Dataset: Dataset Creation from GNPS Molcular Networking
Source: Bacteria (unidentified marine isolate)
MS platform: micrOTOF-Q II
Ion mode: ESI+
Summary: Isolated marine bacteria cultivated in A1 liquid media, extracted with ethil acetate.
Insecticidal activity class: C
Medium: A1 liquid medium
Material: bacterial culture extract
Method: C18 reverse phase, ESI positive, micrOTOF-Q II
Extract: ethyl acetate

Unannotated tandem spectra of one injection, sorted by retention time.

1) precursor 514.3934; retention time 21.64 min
M/Z,I
108.0899,14
133.0841,15
259.1414,10
270.0442,16
275.1889,10
283.1806,13
285.1972,12
326.1418,13
327.2611,10
341.1075,10
341.2971,13
371.2268,40
373.2315,16
461.3724,13
497.3711,100
498.3691,29
511.3466,14
512.3369,20

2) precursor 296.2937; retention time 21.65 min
M/Z,I
91.0525,14
103.0590,17
105.0640,19
106.0596,17
109.0976,13
119.1132,15
127.0714,14
131.0726,15
137.0935,16
149.1228,8
151.0932,18
261.0702,11
263.1802,10
265.1197,21
269.2241,12
277.2295,13
294.3186,11
296.2976,100

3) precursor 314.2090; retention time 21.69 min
M/Z,I
95.0813,23
103.0503,24
105.0810,20
109.1057,28
117.0578,50
123.1070,21
133.0508,21
256.1700,90
268.1736,28
279.2297,42
284.0887,42
285.1521,28
287.0990,29
296.3396,21
297.0937,27
299.0810,21
312.3661,57
314.2090,100

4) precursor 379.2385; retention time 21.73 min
M/Z,I
89.0514,4
95.0793,7
105.0689,8
109.0855,5
125.0616,4
228.9590,4
279.1263,4
309.1950,6
318.1526,4
322.2082,4
328.1911,5
331.1869,4
345.2406,6
359.2428,7
363.2502,4
377.2186,7
377.3065,5
379.2383,100

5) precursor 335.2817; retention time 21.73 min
M/Z,I
92.0533,17
105.0659,40
116.0398,19
121.0865,25
123.0774,23
151.0868,23
163.0420,24
177.0471,23
266.1844,20
284.1585,17
299.1893,20
301.2137,19
306.1782,19
316.2103,16
317.2380,19
319.1335,28
333.2104,100
333.3259,55

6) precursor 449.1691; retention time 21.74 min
M/Z,I
95.0838,4
107.0795,3
108.0427,5
108.0926,2
115.0509,2
275.1122,4
303.2044,3
319.0997,5
335.2730,3
337.1166,4
338.2264,3
339.2066,4
347.1224,3
388.1587,3
432.1122,4
433.3262,3
447.3076,7
449.1700,100

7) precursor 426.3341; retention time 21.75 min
M/Z,I
103.0535,37
107.0739,48
132.0426,34
283.1638,79
321.2552,47
326.1936,46
327.1612,31
337.1378,36
347.2571,30
365.1961,32
372.2545,35
373.2763,91
382.3275,34
389.2513,32
390.2690,87
407.2834,91
409.3156,100
424.3009,36

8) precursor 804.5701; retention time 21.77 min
M/Z,I
138.0522,52
283.1875,44
290.0869,44
293.0413,45
296.3109,48
339.0854,53
366.1188,91
390.2266,46
407.2552,51
410.0573,47
441.2174,44
460.2179,54
480.4709,47
483.3073,53
508.2446,70
688.2035,51
789.5179,47
804.5646,100

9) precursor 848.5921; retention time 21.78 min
M/Z,I
315.0800,61
332.1320,49
350.1952,54
358.3538,49
401.1660,49
429.2579,100
460.1131,59
476.4909,57
499.8094,62
514.2153,49
523.2726,49
571.2762,49
609.7350,51
611.1912,63
639.4080,49
640.3591,62
719.3376,49
721.4412,61

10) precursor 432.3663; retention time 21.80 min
M/Z,I
111.0201,8
130.0690,7
159.0531,7
163.0887,6
271.1273,7
279.1090,7
291.1964,11
301.1111,6
356.2938,9
361.2896,8
371.1425,7
371.2419,7
395.2764,9
413.2725,11
415.2915,10
416.2397,9
430.2743,10
432.3622,100

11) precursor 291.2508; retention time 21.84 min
M/Z,I
94.0618,18
103.0487,39
105.0269,41
109.0925,45
115.0441,62
119.0814,75
121.0360,65
170.1585,17
258.0632,49
258.2289,48
273.1787,44
274.2143,48
274.8969,30
277.2129,39
277.8073,32
284.1010,55
289.1968,100

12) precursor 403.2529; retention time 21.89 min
M/Z,I
107.0500,5
177.0581,5
257.1205,6
285.1155,7
314.9594,7
339.2350,5
351.2907,5
357.2626,15
358.2574,8
366.2922,7
368.2624,6
369.2458,18
383.2950,9
384.2643,8
385.2451,95
386.2623,23
401.2252,12
403.2581,100

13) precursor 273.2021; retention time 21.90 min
M/Z,I
91.0435,23
93.0583,22
98.9168,23
105.0468,23
113.0469,36
117.0493,23
119.0309,21
120.0426,99
131.0533,19
137.1301,18
140.0517,100
141.0557,33
160.0578,34
167.0589,36
173.0656,26
254.1127,22
257.1530,23
271.1060,35

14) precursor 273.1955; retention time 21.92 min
M/Z,I
91.0435,1
92.0422,2
105.0596,4
114.0455,1
118.0667,1
119.0479,1
120.0497,3
124.0618,1
132.0653,2
135.0360,1
137.0522,1
140.0444,13
162.0720,1
167.0993,1
172.0396,1
173.0690,2
271.1105,2
273.1936,100

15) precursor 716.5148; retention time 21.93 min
M/Z,I
204.7985,6
276.0445,7
283.1580,10
291.2385,9
311.1387,11
325.1352,7
335.1866,7
345.2245,8
349.3961,7
352.1284,11
353.2093,7
374.3082,8
407.2866,8
435.2181,7
649.3857,7
699.5001,14
714.4404,15
716.5101,100

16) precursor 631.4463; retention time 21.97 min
M/Z,I
134.1033,27
154.0757,29
172.0972,28
233.0007,27
270.0357,42
296.6886,30
299.2259,37
309.1771,41
315.1924,27
337.1949,51
411.2257,37
440.3203,33
564.3572,40
594.3491,30
612.4249,33
613.3394,39
628.4658,40
629.4914,100

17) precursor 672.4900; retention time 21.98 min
M/Z,I
80.9806,77
108.0520,74
121.1087,82
268.0927,92
270.0139,97
313.2491,82
340.1949,82
353.0039,94
390.2640,89
399.1516,92
424.3034,100
426.2656,77
440.1735,79
509.4324,77
577.2206,85
655.4655,92
658.3410,89
669.3902,90

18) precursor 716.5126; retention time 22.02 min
M/Z,I
101.0533,10
117.0906,14
135.1182,9
221.1551,9
293.1918,10
326.1396,11
327.1686,12
331.1957,9
333.2533,10
334.2274,12
392.1328,16
402.2599,11
407.2831,10
460.2545,9
637.4203,11
699.4747,23
714.4595,19
716.5085,100

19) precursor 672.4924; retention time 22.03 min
M/Z,I
263.1936,43
285.7068,41
308.1973,39
331.2832,100
339.1958,60
356.1754,43
373.1790,41
408.2957,42
423.2424,44
424.3296,50
429.1992,43
487.3824,38
505.1779,44
539.2346,38
619.3868,38
647.2920,38
655.4828,64
670.3021,59

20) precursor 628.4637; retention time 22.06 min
M/Z,I
105.0407,36
295.2109,35
307.2609,32
316.2191,32
329.1174,37
349.1090,37
358.2766,37
368.6712,39
431.3054,33
498.3259,36
526.1397,36
581.1831,36
611.4406,98
612.4140,46
617.1909,35
625.3970,48
626.3455,44
628.4589,100

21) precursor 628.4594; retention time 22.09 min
M/Z,I
269.1392,21
292.0972,20
335.0851,20
336.2292,21
344.2043,21
370.2067,23
376.0961,22
381.1819,20
417.1212,21
493.4000,23
557.1046,26
559.8282,23
597.3543,21
611.4330,30
612.4453,28
625.4261,22
626.3709,57
628.4512,100

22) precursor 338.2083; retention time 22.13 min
M/Z,I
93.0681,62
107.0896,58
117.0673,47
123.0419,51
126.0511,63
262.0819,63
274.2039,100
275.1462,48
279.2376,66
280.1274,58
280.2143,48
286.2166,58
301.1978,48
303.2759,40
304.2659,66
306.1134,66
319.2786,51
323.0900,44

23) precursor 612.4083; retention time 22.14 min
M/Z,I
101.0352,36
105.0745,75
221.2261,34
273.2157,46
289.1639,36
294.6763,34
338.2081,52
371.2144,53
399.0542,34
404.1543,36
432.2693,34
436.2299,39
460.2793,34
503.2918,100
547.3284,42
609.4131,71
610.2810,38
610.3515,49

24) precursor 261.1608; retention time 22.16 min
M/Z,I
91.0527,20
92.0500,10
95.0942,7
104.0431,8
105.0712,12
106.0567,8
117.0577,9
118.0611,12
119.0879,7
132.0479,10
132.1016,6
133.0849,14
136.0807,6
142.0537,6
144.0692,7
145.1093,7
202.1452,6
261.1610,100

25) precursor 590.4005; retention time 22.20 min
M/Z,I
95.0068,32
130.0421,24
133.0946,24
253.1336,28
273.1961,100
313.1063,31
326.0570,27
379.0906,26
459.2854,42
476.2802,26
489.3463,36
503.2991,33
505.3094,27
520.3691,32
529.1779,39
529.4248,24
547.3325,28
571.3513,25

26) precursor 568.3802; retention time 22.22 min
M/Z,I
95.0838,50
99.0578,40
110.1054,44
124.1082,40
215.2349,40
273.2206,59
274.1918,54
277.2141,42
299.1714,40
306.0991,44
339.1267,45
354.2771,73
355.2579,68
425.2751,46
429.2429,46
518.2955,56
552.2535,43
566.3171,100

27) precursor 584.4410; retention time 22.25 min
M/Z,I
98.9669,4
105.0729,5
107.0752,4
135.1087,3
270.0326,6
273.1931,100
274.1993,13
282.1573,3
290.1511,3
300.1439,4
308.3036,4
391.0757,4
469.3375,4
471.3581,4
483.4708,4
567.3954,3
568.3969,5
582.3457,7

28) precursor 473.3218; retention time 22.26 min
M/Z,I
109.0907,43
131.0702,24
163.0432,28
273.1979,71
287.0764,23
327.2405,71
328.2388,25
345.2511,100
407.3325,25
413.3169,88
414.3027,42
434.2394,23
435.3005,28
453.2997,36
455.2850,94
456.2974,45
457.3145,28
471.2829,94

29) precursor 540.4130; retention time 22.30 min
M/Z,I
115.0822,27
117.0877,34
130.0313,32
270.0275,36
273.1964,59
283.2638,46
287.1189,45
339.2932,36
421.3017,25
422.2746,24
426.1222,40
428.6562,23
521.3319,70
522.3057,34
523.3733,100
524.4053,29
537.3245,30
538.3382,80

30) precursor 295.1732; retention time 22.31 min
M/Z,I
91.0506,90
92.0531,100
111.0413,95
127.0612,67
131.0486,98
212.0780,83
263.0616,93
276.2399,67
277.1811,60
279.2164,83
286.1516,76
293.1416,62

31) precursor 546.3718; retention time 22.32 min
M/Z,I
264.2222,7
273.1907,100
274.2166,13
276.1513,9
322.7351,7
327.2006,8
355.2606,13
371.2394,8
385.2803,9
397.3436,12
411.2867,8
413.3537,35
459.2628,10
469.2957,10
477.3114,9
543.3655,8
544.3342,7
544.4443,14

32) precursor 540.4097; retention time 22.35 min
M/Z,I
97.0211,17
107.0825,16
117.0836,19
123.1293,16
133.0799,26
157.1379,19
273.1953,18
274.2045,20
283.2724,33
292.0640,48
327.1976,28
402.8553,18
522.1727,17
523.3789,53
524.1669,28
524.4109,30
529.1292,17
538.3226,100

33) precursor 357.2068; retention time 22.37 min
M/Z,I
91.0524,15
95.0466,11
107.0494,80
120.0363,13
273.1542,16
283.2593,11
287.2346,11
291.2153,12
292.0932,14
301.1491,100
303.2547,14
309.1958,14
316.3173,12
324.3477,12
325.1817,15
338.3499,25
341.2516,16
355.2731,18

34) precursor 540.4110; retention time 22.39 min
M/Z,I
99.0796,14
100.0740,8
111.1195,8
115.0769,14
117.0829,12
157.1264,9
253.0977,8
270.0459,9
273.2246,15
292.0474,39
295.2076,7
332.2691,10
460.1080,8
523.3889,81
524.3892,16
525.3839,10
538.1028,8
538.3196,100

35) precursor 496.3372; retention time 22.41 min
M/Z,I
104.1027,41
105.0315,6
125.0026,12
130.0361,15
270.0239,8
271.1159,6
324.1313,8
327.2863,12
352.1060,6
354.2500,6
356.2708,6
383.1605,6
478.3658,16
479.3400,7
480.4522,6
481.3930,7
494.3666,11
496.3314,100

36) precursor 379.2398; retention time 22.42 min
M/Z,I
107.0812,9
115.9580,6
120.0432,9
121.0951,7
288.0645,8
292.1407,8
297.2173,7
301.2148,9
305.1990,7
329.1181,7
334.0438,7
339.2685,7
342.2739,9
343.2291,7
361.2341,15
368.3697,7
377.2165,9
379.2380,100

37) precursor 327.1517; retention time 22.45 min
M/Z,I
105.0660,2
113.0359,1
140.0464,6
167.0593,6
185.0657,4
266.0236,1
266.1284,100
267.1313,19
268.1281,3
280.1418,3

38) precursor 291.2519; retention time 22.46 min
M/Z,I
95.0477,41
103.0513,20
105.0654,59
107.0324,11
109.0414,24
115.9676,39
123.0390,50
130.0544,36
132.0755,38
132.9545,43
160.0573,33
258.1574,37
265.7191,17
271.0625,48
275.2328,43
276.0451,40
277.3230,12
289.1965,100

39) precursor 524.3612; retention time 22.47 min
M/Z,I
93.0687,6
105.0691,7
106.0680,7
112.1409,7
265.2130,7
290.1713,7
321.1405,7
322.7203,7
329.2047,7
344.0788,10
384.1383,6
415.2696,8
455.3214,6
459.2768,8
476.3050,7
503.3032,17
509.1694,8
522.3450,100

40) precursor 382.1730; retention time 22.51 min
M/Z,I
106.0707,6
109.1094,4
130.0360,4
154.0694,5
181.0807,3
255.0783,7
256.0942,4
309.2446,8
322.1553,100
323.1584,30
327.2567,5
328.3142,3
340.2004,4
365.3241,5
380.0590,4
380.2278,5
380.3299,6
382.1724,26

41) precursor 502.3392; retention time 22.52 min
M/Z,I
95.0505,63
119.0780,56
120.0889,40
129.0650,40
131.0800,41
263.1538,40
273.1489,54
287.1749,40
288.0366,43
322.2166,51
328.2962,68
356.2837,49
415.2394,50
427.2386,40
455.3078,100
467.3131,56
472.3664,45
500.3215,77

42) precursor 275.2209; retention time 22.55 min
M/Z,I
89.0339,9
91.0510,10
105.0294,10
106.0872,11
107.0827,8
117.0590,14
120.0446,17
130.0627,9
132.0787,19
135.1136,14
145.0772,8
146.0566,18
220.1321,9
258.1894,100
259.1944,14
260.1914,9
269.0880,11
273.1900,98

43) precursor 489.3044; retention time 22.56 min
M/Z,I
92.0478,6
96.0415,6
105.0602,8
112.0676,5
310.2254,5
343.2393,16
344.2589,7
345.1747,6
353.1712,5
361.2512,21
362.2544,13
372.1825,5
435.3262,5
455.3340,8
471.2863,46
472.2769,10
487.3363,14
489.2998,100

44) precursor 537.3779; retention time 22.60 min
M/Z,I
99.0771,34
115.0759,36
117.0946,22
119.0868,12
157.1115,20
283.2461,12
293.2095,25
307.2550,19
309.2266,19
315.1788,19
331.2317,15
359.2673,13
367.2654,16
457.3302,31
489.3445,13
523.3843,100
534.4034,14
535.3887,33

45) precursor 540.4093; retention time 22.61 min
M/Z,I
99.0786,16
107.0957,7
115.0749,31
117.0991,12
157.1226,39
270.0290,10
273.1924,7
291.2192,13
292.0562,8
292.2265,9
306.1582,8
309.2290,27
331.2570,10
349.2493,8
350.2629,8
523.3809,100
524.3944,20
540.4012,67

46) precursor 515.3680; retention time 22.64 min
M/Z,I
109.1012,44
131.0783,40
133.0835,83
279.1730,38
302.1707,40
333.1024,39
340.1354,43
341.0916,44
341.3096,39
354.1994,42
368.1465,45
401.2879,56
425.2982,40
445.2717,38
486.3891,43
499.2257,43
499.3551,38
513.3271,100

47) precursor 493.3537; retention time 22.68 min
M/Z,I
92.0504,36
95.0749,40
105.0704,41
117.0464,51
119.0808,91
129.0733,48
149.1296,44
263.0841,41
271.1084,43
288.0453,39
324.2666,45
354.2151,47
360.1870,36
366.3238,40
459.1977,39
475.4000,40
476.2716,56
491.2860,100

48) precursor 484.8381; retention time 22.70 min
M/Z,I
95.0725,47
103.0475,49
110.0577,59
257.1285,42
264.1568,66
286.2266,57
330.1436,63
331.0960,54
339.2174,44
349.1223,42
391.3150,55
409.1618,46
411.0839,43
425.2999,51
463.3233,53
467.3176,49
469.2003,46
483.3261,100

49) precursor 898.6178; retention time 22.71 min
M/Z,I
246.1376,60
290.2147,68
305.2099,70
309.1292,80
322.0724,62
368.1093,65
379.1519,72
399.1729,82
426.2364,83
476.2603,63
508.2334,80
548.3742,67
607.1773,58
644.2202,62
680.2477,60
690.3069,67
883.5615,100
884.5492,95

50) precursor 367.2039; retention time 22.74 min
M/Z,I
119.0838,1
255.0767,3
268.0938,3
281.0933,2
282.0990,4
283.1011,2
295.1080,5
297.1281,1
309.1309,3
311.1408,4
312.1175,1
324.3275,7
335.1387,1
337.1532,5
338.1505,2
351.1667,3
365.1972,1
367.2017,100

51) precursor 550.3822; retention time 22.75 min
M/Z,I
95.0797,59
101.0562,79
108.0419,56
140.1276,63
263.0925,55
308.2474,51
317.0859,53
341.2657,77
349.1914,60
351.2072,53
415.2628,52
456.1515,54
503.3198,71
504.3218,49
509.3495,84
513.3229,52
535.3441,53
548.3667,100

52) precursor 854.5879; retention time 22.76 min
M/Z,I
126.0392,65
270.0285,66
289.1896,71
297.1095,71
310.2725,85
311.2387,66
357.1328,71
359.9727,65
369.2046,72
404.2439,100
412.2646,69
430.1887,65
542.1860,75
555.1854,78
687.5051,66
802.5748,86
838.5296,91
854.5835,68

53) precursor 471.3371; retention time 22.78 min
M/Z,I
95.0201,32
95.0942,36
105.0724,39
109.0919,33
118.0694,31
121.0620,47
177.1010,34
316.0067,31
318.1469,35
335.2252,48
427.2863,47
428.2770,47
434.2044,33
435.2902,44
453.1475,32
453.3165,42
469.0893,46
469.3396,100

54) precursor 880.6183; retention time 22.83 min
M/Z,I
102.0564,67
285.2408,71
306.1019,83
342.1906,81
366.0489,71
400.1754,81
403.9928,90
405.1265,76
411.2502,83
415.4157,71
486.2579,70
523.4774,100
606.5284,95
620.2838,67
722.3767,71
771.0042,73
784.0991,71
865.6291,81

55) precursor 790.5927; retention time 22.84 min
M/Z,I
117.0905,16
291.2170,12
309.1891,11
394.1104,12
401.2549,10
415.2867,11
426.2561,19
465.3196,12
523.3915,12
537.3624,10
619.5170,31
635.3827,10
655.3544,14
762.7130,13
773.5591,22
774.5507,13
775.5383,17
790.5889,100

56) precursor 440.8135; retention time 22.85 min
M/Z,I
100.9972,40
109.0937,40
135.0917,42
147.0379,45
269.2242,41
276.2284,39
286.0792,41
292.0488,42
321.0959,66
324.0751,81
325.2321,40
332.1053,40
401.2576,86
421.3267,73
423.3235,63
425.1072,46
438.3196,79
439.2662,100

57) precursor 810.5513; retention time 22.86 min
M/Z,I
289.0881,40
293.1656,31
298.1368,31
354.1943,31
358.0923,33
373.2300,38
424.3290,34
427.2790,38
483.3116,31
496.3659,34
556.3022,35
559.2878,32
565.3598,35
682.6116,33
793.5477,56
794.5126,58
795.5711,45
810.5511,100

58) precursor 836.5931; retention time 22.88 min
M/Z,I
107.0539,16
299.1575,16
353.2201,19
383.0993,20
391.0483,18
392.3793,17
393.2149,18
422.2640,35
437.3041,18
510.2842,18
612.2108,16
661.4477,18
679.4158,17
703.2291,16
819.6259,20
820.5825,51
821.5550,21
836.5929,100

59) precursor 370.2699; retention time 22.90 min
M/Z,I
93.0607,7
95.0714,6
105.0668,12
119.0828,14
121.0624,15
132.0977,7
161.1316,10
263.0684,19
271.1223,6
303.3319,6
309.0366,10
310.1751,6
324.0700,10
324.3268,100
325.3222,26
326.3365,7
339.0904,39
368.2017,20

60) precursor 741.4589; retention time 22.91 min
M/Z,I
105.0687,100
106.0737,30
331.2253,30
337.1758,30
338.0990,33
343.2111,28
348.2566,84
349.2754,32
370.2766,32
371.2356,34
383.3289,31
415.2806,62
424.0977,27
426.2489,43
464.1492,32
497.3593,30
549.1949,29
739.4666,48
